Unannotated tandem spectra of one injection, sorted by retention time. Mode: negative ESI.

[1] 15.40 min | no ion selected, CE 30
mz,intensity
255.229,100
281.247,65
256.239,21
282.252,15
255.509,9
100.934,8
130.944,3
257.241,3
283.260,3

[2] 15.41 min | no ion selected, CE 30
mz,intensity
281.249,100
255.229,73
282.251,28
256.236,16
100.933,9
283.247,5
130.944,4
255.511,4

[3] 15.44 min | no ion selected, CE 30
mz,intensity
281.247,100
282.251,27
255.231,8
100.933,6
283.254,5

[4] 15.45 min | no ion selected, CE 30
mz,intensity
281.245,100
282.252,24
281.537,9
100.932,8
255.232,8
283.263,5
269.248,4
130.944,3

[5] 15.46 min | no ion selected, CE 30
mz,intensity
281.246,100
282.252,24
100.933,11
255.234,7
130.945,6
283.262,6
269.248,5
281.538,5
99.926,4

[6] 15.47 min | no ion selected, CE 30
mz,intensity
281.247,100
282.252,24
100.933,20
255.231,14
130.943,12
269.248,8
283.260,8
99.927,7
134.895,7
279.237,4

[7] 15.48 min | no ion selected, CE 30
mz,intensity
281.248,100
100.933,41
130.943,25
255.231,21
282.255,17
134.892,16
269.247,15
283.267,14
99.926,13
279.231,9
307.247,8
136.890,7
740.525,7
253.218,7
256.233,6
738.503,6
101.930,4
726.552,3
270.254,3
280.233,3
131.946,3

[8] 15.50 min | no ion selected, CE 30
mz,intensity
281.246,100
100.933,82
130.944,49
255.232,43
269.247,30
283.268,28
99.925,27
134.895,24
282.253,21
307.239,20
279.232,17
738.504,11
253.212,11
101.932,10
295.271,10
256.231,10
136.892,9
200.859,9
131.942,8
795.605,8
403.263,7
739.512,5
92.926,5
98.940,5
280.230,5
284.266,5
740.513,5
699.459,5
89.024,5
759.615,5
777.562,4
820.582,4
798.589,4
760.627,4
753.528,4
700.494,4

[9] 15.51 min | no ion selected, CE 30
mz,intensity
100.933,100
281.247,98
130.943,67
255.234,56
283.264,43
134.894,40
99.926,35
279.232,28
307.238,24
269.246,21
295.267,21
282.254,19
136.891,16
738.507,14
101.934,13
253.218,11
256.237,11
131.944,10
739.513,9
200.862,9
403.270,9
759.622,9
284.271,9
740.524,9
89.024,8
459.330,7
280.243,7
797.579,7
795.591,7
135.898,7
688.490,7
92.926,6
98.940,6
726.562,6
128.943,6
717.551,6

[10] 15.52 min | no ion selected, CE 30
mz,intensity
100.932,100
281.247,62
130.941,60
255.231,51
283.264,48
99.925,37
134.892,36
279.228,27
738.513,21
295.255,18
136.891,15
307.241,15
101.934,14
269.245,12
284.263,12
282.247,11
89.026,10
131.944,9
739.508,9
740.529,9
253.222,9
256.232,9
92.933,8
98.940,8
759.631,7
200.857,7
796.598,7
760.613,7
403.251,6
280.240,6
795.588,6
726.534,6
135.901,5
459.316,5
94.927,5
700.483,5

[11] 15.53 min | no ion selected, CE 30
mz,intensity
100.934,100
283.264,79
130.944,77
281.247,43
99.926,41
134.895,36
255.232,35
284.267,20
279.237,19
738.510,19
307.242,16
295.257,16
136.893,14
101.935,13
795.597,11
200.858,11
253.211,10
131.944,9
739.505,9
89.026,8
740.538,8
282.250,8
269.242,8
403.267,8
699.464,7
797.597,7
92.932,7
796.586,6
98.938,6
459.316,5
659.523,5
759.612,5
59.013,5
819.577,4
688.484,4
717.549,4

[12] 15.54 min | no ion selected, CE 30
mz,intensity
283.262,100
100.933,52
130.944,37
284.268,25
99.925,24
134.893,21
281.247,21
255.229,19
279.235,11
738.501,9
136.893,9
295.258,7
101.932,7
200.854,6
795.585,6
89.025,5
307.233,5
256.235,5
253.216,4
699.458,4
98.941,4
102.933,4
740.535,4
700.504,4
282.258,3
739.519,3
759.605,3
131.944,3
778.490,3

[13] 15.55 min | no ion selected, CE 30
mz,intensity
283.262,100
100.933,26
284.266,22
130.943,15
134.896,8
99.924,8
255.233,8
281.247,7
279.230,5
101.932,4
136.892,3
738.513,3

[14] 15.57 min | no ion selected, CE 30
mz,intensity
283.262,100
284.267,22
100.933,18
130.943,10
134.894,6
99.926,5
255.233,4
281.251,3
279.232,3

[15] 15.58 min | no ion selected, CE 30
mz,intensity
283.261,100
284.267,22
100.933,14
130.943,7
99.924,5
134.895,4
255.230,3

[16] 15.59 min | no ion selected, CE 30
mz,intensity
283.262,100
284.267,21
100.934,13
130.942,6
99.925,4
134.894,4
283.558,3

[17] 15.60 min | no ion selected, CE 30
mz,intensity
283.261,100
284.267,25
100.932,13
130.944,6
99.926,4
283.558,4
134.895,3
285.276,3

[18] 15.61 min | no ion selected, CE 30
mz,intensity
283.262,100
284.269,21
100.933,13
130.944,6
99.925,5
134.895,4
283.558,3

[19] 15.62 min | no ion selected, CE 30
mz,intensity
283.260,100
284.268,25
100.933,16
130.943,7
99.926,6
134.894,6
688.494,4
309.280,4
255.233,4
285.272,3

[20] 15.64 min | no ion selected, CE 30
mz,intensity
283.262,100
284.266,22
100.931,18
130.943,9
134.893,8
688.496,7
99.925,7
309.281,5
255.229,4
253.216,3
285.272,3

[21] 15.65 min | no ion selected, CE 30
mz,intensity
283.263,100
100.932,26
284.269,21
130.944,14
688.493,11
134.895,10
99.925,9
309.283,7
255.236,6
253.219,5
101.932,4
689.501,4
136.893,4
805.487,4
279.233,3

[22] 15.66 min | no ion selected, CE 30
mz,intensity
283.263,100
100.932,37
284.266,26
130.944,24
688.494,19
805.492,19
134.892,18
99.927,14
309.280,12
255.234,9
253.214,9
689.498,8
806.486,7
101.932,6
279.235,6
136.890,6
200.859,5
281.248,5
855.516,5
795.586,4
766.548,4
796.596,3
856.494,3

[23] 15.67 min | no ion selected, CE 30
mz,intensity
283.264,100
100.934,71
688.491,41
805.491,40
130.944,39
134.894,28
99.927,24
253.219,22
284.266,22
255.234,21
806.487,20
689.489,17
309.277,14
136.893,11
855.514,11
766.553,8
200.857,8
101.933,8
281.244,6
856.517,6
135.895,6
256.232,6
131.946,5
89.028,5
310.277,5
279.229,5
254.217,4
307.229,4
746.437,4
459.326,4
797.594,4
285.268,4
807.480,4
767.560,3
690.505,3
795.592,3

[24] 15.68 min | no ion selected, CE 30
mz,intensity
283.261,100
100.933,93
688.492,63
130.943,57
805.488,54
134.894,38
99.927,37
255.232,29
253.218,28
806.476,26
284.266,24
689.484,23
855.493,19
309.280,17
281.244,16
136.891,15
279.231,13
307.226,12
200.851,11
131.944,11
101.931,10
759.621,8
795.586,8
89.023,8
807.487,7
310.282,6
256.227,6
856.523,6
693.456,6
780.486,6
98.935,6
690.510,6
797.575,6
767.560,6
766.534,5
128.951,5

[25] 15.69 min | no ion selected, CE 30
mz,intensity
100.932,100
283.264,88
130.944,73
688.493,59
134.894,49
805.485,46
253.214,35
255.230,34
99.925,29
689.489,25
136.890,19
855.506,18
284.267,18
780.487,16
309.278,15
806.479,15
307.224,14
281.244,12
101.934,12
279.233,11
766.533,10
131.943,10
807.497,10
256.239,8
297.269,8
89.023,8
200.854,7
796.586,7
797.604,6
717.550,6
102.930,6
795.582,6
135.891,6
459.350,6
856.524,5
819.597,5

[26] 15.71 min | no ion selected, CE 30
mz,intensity
100.933,100
283.264,79
130.942,75
688.489,65
134.895,41
99.924,38
253.219,33
255.233,31
689.495,27
281.252,18
780.470,18
136.894,16
805.482,16
101.932,15
284.267,14
781.490,14
279.239,12
693.446,11
766.533,11
806.481,10
200.856,10
855.528,9
297.282,9
309.280,8
131.945,8
716.529,7
795.592,7
856.526,7
690.496,7
746.442,6
256.235,6
796.593,6
98.943,6
89.028,6
718.533,6
717.522,6

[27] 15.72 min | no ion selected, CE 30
mz,intensity
100.933,100
130.943,66
283.266,65
688.492,60
134.893,47
99.926,38
253.217,34
255.235,31
780.484,27
689.483,26
101.934,17
279.231,16
281.251,16
136.892,14
284.268,13
805.486,13
717.519,12
466.337,12
690.499,11
200.854,10
766.527,10
693.436,9
716.524,9
297.280,9
135.892,8
307.224,8
795.596,8
131.944,8
781.482,8
383.352,7
459.324,7
831.533,7
806.505,7
256.235,6
309.285,6
797.595,6

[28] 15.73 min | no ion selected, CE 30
mz,intensity
100.933,100
130.945,58
283.267,53
688.488,50
134.893,45
99.926,43
253.216,38
255.232,36
689.489,26
831.506,25
717.510,17
466.327,17
780.486,17
716.519,16
101.930,16
136.892,13
284.269,13
279.236,13
281.244,12
832.493,11
795.595,11
200.863,10
89.025,9
297.264,9
131.942,9
403.269,8
307.225,7
746.438,7
759.608,7
690.494,7
718.546,6
116.922,6
280.235,6
781.468,6
805.489,6
766.531,6

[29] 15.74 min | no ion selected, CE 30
mz,intensity
100.933,100
130.943,68
831.516,67
283.264,58
688.489,57
134.890,47
253.213,37
99.926,31
255.231,29
832.505,23
689.505,19
403.263,19
136.893,16
101.932,15
716.529,15
281.247,13
279.237,13
307.221,12
284.259,11
200.858,11
131.940,11
297.279,11
89.023,10
466.326,10
459.332,10
717.562,10
833.528,9
690.503,9
796.588,9
766.531,9
767.536,9
256.231,8
795.599,8
102.940,7
717.461,7
819.592,7

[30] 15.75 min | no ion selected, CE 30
mz,intensity
100.933,100
130.946,59
831.500,55
688.501,43
283.263,42
255.232,37
99.926,34
134.896,33
253.215,28
832.501,23
459.330,20
716.526,17
717.518,15
466.330,15
136.894,14
689.492,14
281.247,13
101.933,13
200.858,12
131.944,12
279.236,11
297.272,10
307.228,10
766.543,9
403.261,9
795.589,9
460.334,9
767.518,9
284.264,8
833.500,8
759.634,8
128.950,7
718.511,6
254.223,6
256.243,6
796.586,5

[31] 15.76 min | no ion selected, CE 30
mz,intensity
100.933,100
130.944,74
831.508,65
283.265,63
99.927,42
688.491,37
253.219,36
255.231,34
134.894,33
459.326,29
832.506,27
717.533,22
716.516,20
689.502,19
101.935,14
279.232,14
281.252,14
89.024,12
403.260,12
136.895,11
284.265,11
460.320,11
307.232,11
200.857,11
466.331,11
766.540,10
833.503,9
697.385,9
819.595,9
102.936,8
759.622,7
131.943,7
795.588,7
796.619,7
797.584,7
92.927,7

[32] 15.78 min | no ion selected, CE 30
mz,intensity
100.932,100
130.943,66
283.264,40
255.232,34
459.328,34
688.501,33
831.506,29
99.923,26
134.891,25
716.528,24
253.218,20
717.537,16
832.527,16
279.230,16
689.503,15
460.333,13
131.946,13
284.268,13
101.934,12
281.249,12
136.891,12
766.536,12
819.535,11
795.601,9
466.328,8
797.591,8
89.023,8
307.228,7
403.267,7
759.645,6
718.496,6
714.496,6
776.522,6
767.486,6
92.927,6
94.922,6

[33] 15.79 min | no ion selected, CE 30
mz,intensity
100.933,100
130.943,72
283.263,51
134.895,42
99.926,35
688.499,34
255.233,31
716.519,30
459.333,26
253.220,21
831.509,21
281.250,17
460.337,16
689.488,15
819.541,15
284.269,15
717.533,14
307.224,14
101.932,11
200.857,11
136.897,10
832.516,10
766.532,10
279.228,9
743.492,9
795.582,9
131.943,9
714.520,8
797.604,8
98.941,7
89.024,7
297.283,7
466.338,7
718.555,7
796.587,6
94.926,6

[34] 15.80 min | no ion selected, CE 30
mz,intensity
100.933,100
130.945,72
283.262,51
99.926,38
134.895,33
253.213,27
459.330,26
255.237,25
688.492,25
716.532,24
857.511,21
136.891,16
819.543,16
831.502,15
858.512,15
281.249,14
743.486,13
279.232,13
101.934,13
717.517,12
795.617,12
714.502,12
284.276,12
307.234,10
767.563,10
832.511,10
766.520,10
89.024,9
131.949,9
689.494,9
200.858,8
797.590,8
820.525,7
744.467,7
460.347,7
697.368,7

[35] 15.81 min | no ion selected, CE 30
mz,intensity
100.934,100
130.943,60
283.266,51
857.516,40
99.928,35
255.235,25
134.895,24
858.527,24
716.526,23
688.494,23
253.217,20
279.238,16
717.534,14
281.251,14
714.500,14
459.329,13
284.264,12
831.498,12
136.893,12
743.511,12
796.600,11
101.935,10
715.505,9
200.855,9
131.946,8
89.022,8
795.602,8
92.927,7
311.301,7
307.237,6
859.519,6
98.939,6
256.236,6
689.506,6
777.538,6
766.544,6

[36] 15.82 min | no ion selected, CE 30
mz,intensity
100.934,100
857.517,62
130.944,54
283.263,43
99.925,39
858.525,30
134.896,26
253.215,25
716.521,21
255.233,20
688.493,16
281.248,15
101.934,14
307.223,14
714.516,13
795.574,13
136.893,12
311.296,12
459.332,10
279.241,10
717.532,10
859.531,9
743.494,9
89.025,9
256.232,9
715.503,8
284.273,8
819.581,7
820.552,7
744.482,6
797.610,6
766.539,6
131.941,6
200.867,6
689.486,6
697.368,6

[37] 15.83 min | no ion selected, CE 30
mz,intensity
100.933,100
130.943,84
857.525,70
283.262,46
858.522,45
99.927,42
134.894,32
714.518,27
255.228,26
716.531,25
253.217,25
281.251,21
311.300,21
279.228,18
688.503,18
717.536,17
101.936,15
715.510,12
136.891,12
256.232,11
459.324,11
89.026,10
200.858,10
284.264,9
98.940,8
307.232,8
697.375,8
689.501,8
759.623,7
819.565,7
131.940,7
859.533,7
797.586,6
102.930,6
135.890,6
766.539,6

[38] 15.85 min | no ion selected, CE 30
mz,intensity
100.934,100
130.945,70
857.521,52
283.263,42
134.896,32
714.503,32
99.923,30
858.523,30
255.234,23
311.296,23
253.215,22
716.526,19
281.249,18
101.933,15
715.508,14
807.495,14
717.514,12
136.895,12
279.228,12
131.944,11
307.236,10
688.483,10
808.507,10
795.589,9
200.859,8
284.268,8
859.516,8
89.025,8
782.469,7
783.521,7
766.519,7
819.593,7
796.609,7
699.458,6
459.330,6
759.616,6

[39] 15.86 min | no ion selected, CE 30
mz,intensity
100.933,100
130.943,55
807.501,36
857.513,34
283.260,34
99.925,32
134.893,32
255.232,25
714.519,25
858.507,21
311.291,21
459.326,20
281.246,19
716.526,19
253.212,18
715.513,14
136.889,13
808.509,13
782.486,12
279.231,11
89.022,11
795.582,11
101.934,11
759.616,10
284.266,10
717.526,9
200.862,9
859.528,7
131.949,7
688.473,7
718.555,7
796.575,7
307.227,7
460.343,6
699.472,6
695.451,6

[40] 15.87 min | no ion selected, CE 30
mz,intensity
100.934,100
130.943,71
807.493,49
283.264,38
459.332,37
99.927,35
134.892,33
714.506,33
255.233,29
253.214,26
311.295,26
716.525,21
857.528,21
808.505,18
281.254,16
715.507,16
460.341,15
284.268,15
136.888,14
782.499,13
783.520,13
279.226,13
717.546,13
131.946,11
307.227,11
688.493,10
795.577,10
200.861,9
759.608,9
697.361,9
858.523,8
89.021,8
312.304,8
809.512,7
766.505,7
101.935,7

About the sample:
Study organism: Drosophila melanogaster
MS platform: Waters Xevo QTofMS
Sample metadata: genotype: wild-type; sex: male; organism: Drosophila melanogaster; age: 7 days; straine: w1118
Study: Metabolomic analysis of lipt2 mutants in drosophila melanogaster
